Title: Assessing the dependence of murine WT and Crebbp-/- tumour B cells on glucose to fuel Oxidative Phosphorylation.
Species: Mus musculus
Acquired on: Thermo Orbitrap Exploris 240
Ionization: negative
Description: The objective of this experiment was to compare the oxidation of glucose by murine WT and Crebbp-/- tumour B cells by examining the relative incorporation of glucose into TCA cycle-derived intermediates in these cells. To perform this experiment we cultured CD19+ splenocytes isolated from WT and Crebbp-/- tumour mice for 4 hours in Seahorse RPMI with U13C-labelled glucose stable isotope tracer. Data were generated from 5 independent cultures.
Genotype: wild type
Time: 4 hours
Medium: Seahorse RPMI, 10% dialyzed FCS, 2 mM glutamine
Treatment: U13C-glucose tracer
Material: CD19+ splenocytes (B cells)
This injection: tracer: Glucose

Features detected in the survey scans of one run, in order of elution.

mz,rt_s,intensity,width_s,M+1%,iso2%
188.954,1098,3.3e4,161,-,-
162.960,1100,1.1e5,10,-,-
602.241,1100,3.9e4,199,-,-
116.035,1102,5.0e4,267,-,-
328.925,1103,1.8e5,193,-,-
162.960,1107,9.5e4,6,-,-
116.929,1108,6.1e5,4,-,-
195.906,1108,1.1e5,4,-,-
117.929,1108,7.5e4,4,-,-
272.883,1108,5.3e4,6,-,-
169.098,1109,5.3e5,101,-,-
94.993,1112,4.4e5,10,-,-
154.960,1112,6.1e4,177,-,-
74.994,1114,8.6e4,200,-,-
237.124,1118,3.9e5,19,-,-
288.070,1122,3.0e4,171,-,-
168.961,1124,4.3e4,168,-,-
90.971,1126,3.5e5,191,-,-
162.960,1126,8.4e4,12,-,-
94.993,1128,4.3e5,19,-,-
165.058,1132,5.7e4,9,-,-
580.258,1133,2.0e5,207,25,-
114.952,1134,3.5e4,152,-,-
169.098,1137,5.7e5,23,-,-
162.960,1137,9.2e4,6,-,-
124.040,1137,6.2e4,259,-,-
90.971,1141,3.6e5,15,-,-
123.946,1141,5.1e4,7,-,-
256.891,1142,3.0e4,174,-,-
240.022,1143,4.6e4,145,-,-
264.037,1143,3.3e4,69,-,-
96.970,1146,3.4e5,29,-,-
268.071,1146,4.4e4,125,-,-
411.958,1148,3.7e4,21,-,-
86.043,1149,3.1e4,220,-,-
371.966,1150,4.1e4,21,-,-
266.038,1150,4.1e4,42,-,-
305.994,1151,6.4e4,158,-,-
407.902,1152,3.0e4,88,-,-
237.124,1153,6.0e5,61,-,-
292.192,1153,7.2e4,19,-,-
90.010,1153,5.8e4,16,-,-
308.057,1153,5.6e4,27,-,-
474.286,1153,4.3e4,12,-,-
294.904,1153,4.2e4,23,-,-
234.186,1153,3.1e4,16,-,-
165.021,1154,2.5e5,19,-,-
172.993,1154,3.4e4,67,-,-
334.896,1154,3.4e4,22,-,-
395.090,1154,3.3e4,31,-,-
314.270,1154,3.1e4,10,-,-
235.121,1155,3.0e5,18,-,-
221.155,1155,1.9e5,18,16,-
162.960,1155,1.8e5,27,-,-
444.199,1155,1.0e5,23,22,-
155.044,1155,7.0e4,20,-,-
141.029,1155,6.1e4,20,-,-
111.000,1155,5.7e4,16,-,-
204.913,1155,5.2e4,31,-,-
281.151,1155,4.9e4,19,-,-
154.947,1156,2.7e5,28,-,-
312.011,1156,2.2e5,30,-,-
173.958,1156,1.6e5,27,-,-
406.902,1156,1.3e5,152,-,-
473.283,1156,1.1e5,19,-,-
174.955,1156,1.0e5,30,-,-
190.016,1156,6.5e4,21,-,-
361.260,1156,5.2e4,14,-,-
141.021,1156,4.3e4,15,-,-
155.947,1156,3.9e4,24,-,-
480.348,1156,3.4e4,21,-,-
527.133,1156,3.4e4,37,-,-
327.985,1156,3.3e4,27,-,-
316.045,1156,3.3e4,30,-,-
182.072,1156,3.2e4,15,-,-
189.132,1157,1.1e5,20,-,-
226.181,1157,5.7e4,17,-,-
235.170,1157,5.7e4,27,-,-
392.863,1157,4.9e4,23,-,-
286.014,1157,4.0e4,21,-,-
307.995,1157,2.9e4,24,-,-
166.016,1158,8.8e4,22,-,-
236.125,1158,5.1e4,15,-,-
355.187,1158,4.4e4,13,-,-
160.077,1158,3.5e4,20,-,-
206.155,1158,3.1e4,15,-,-
205.160,1158,4.2e5,21,15,-
377.983,1158,8.9e4,24,-,-
336.327,1158,4.9e4,16,-,-
220.147,1158,3.3e4,9,-,-
421.227,1158,3.1e4,87,-,-
414.845,1159,3.6e4,28,-,-
417.975,1159,3.5e4,22,-,-
233.924,1159,3.3e4,28,-,-
232.925,1160,2.0e5,32,-,-
272.019,1160,1.4e5,37,-,-
290.029,1160,1.3e5,31,-,-
134.973,1160,3.1e4,31,-,-
310.902,1160,3.1e4,17,-,-
244.906,1161,4.5e4,24,-,-
